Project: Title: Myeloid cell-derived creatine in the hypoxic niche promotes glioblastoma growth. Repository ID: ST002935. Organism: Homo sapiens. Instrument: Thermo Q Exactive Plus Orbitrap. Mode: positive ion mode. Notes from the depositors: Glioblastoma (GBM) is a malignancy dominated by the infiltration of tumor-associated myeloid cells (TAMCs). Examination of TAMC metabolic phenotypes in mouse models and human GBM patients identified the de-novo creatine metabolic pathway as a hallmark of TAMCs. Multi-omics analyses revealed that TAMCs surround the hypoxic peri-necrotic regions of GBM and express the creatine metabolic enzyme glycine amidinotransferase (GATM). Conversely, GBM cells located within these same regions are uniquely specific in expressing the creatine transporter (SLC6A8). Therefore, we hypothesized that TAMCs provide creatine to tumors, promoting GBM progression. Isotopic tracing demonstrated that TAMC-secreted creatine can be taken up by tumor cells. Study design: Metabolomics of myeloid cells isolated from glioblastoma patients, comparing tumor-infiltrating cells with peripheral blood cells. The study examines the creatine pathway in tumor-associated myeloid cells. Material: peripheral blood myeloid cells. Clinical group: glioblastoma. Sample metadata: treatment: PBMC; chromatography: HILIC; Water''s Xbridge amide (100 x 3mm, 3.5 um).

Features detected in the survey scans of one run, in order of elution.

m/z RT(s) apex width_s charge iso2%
94.045 141 1.6e4 13 - -
123.084 141 1.6e4 44 - -
124.076 141 1.4e4 17 - -
138.055 141 1.4e4 29 - -
98.060 141 9.9e3 13 - -
230.175 141 9.3e3 18 - -
84.057 143 1.2e5 25 - -
260.761 143 2.9e4 126 - -
336.690 143 2.4e4 99 - -
89.070 143 2.1e4 13 - -
543.075 143 1.7e4 23 - -
470.578 143 1.4e4 15 - -
134.118 143 1.2e4 31 - -
176.092 143 1.0e4 25 - -
83.063 145 1.2e5 35 - -
80.049 145 4.4e4 82 - -
154.880 145 2.2e4 15 - -
452.607 145 1.3e4 15 - -
126.091 145 1.3e4 23 - -
203.184 145 1.1e4 46 - -
81.064 145 8.7e3 15 - -
160.116 147 1.1e4 15 - -
394.649 148 1.8e4 84 - -
465.261 148 1.8e4 52 - -
124.024 148 1.7e4 25 - -
130.050 148 1.6e4 15 - -
396.646 148 1.6e4 132 - -
254.961 148 1.5e4 19 - -
160.097 148 1.4e4 36 - -
121.059 148 1.3e4 21 - -
105.110 148 1.3e4 15 - -
139.123 148 1.3e4 30 - -
223.053 148 1.3e4 17 - -
182.025 148 1.1e4 13 - -
454.605 148 1.0e4 29 - -
83.069 150 3.2e4 19 - -
167.093 150 1.4e4 15 - -
215.256 150 1.3e4 25 - -
468.581 150 1.2e4 19 - -
186.112 150 1.2e4 13 - -
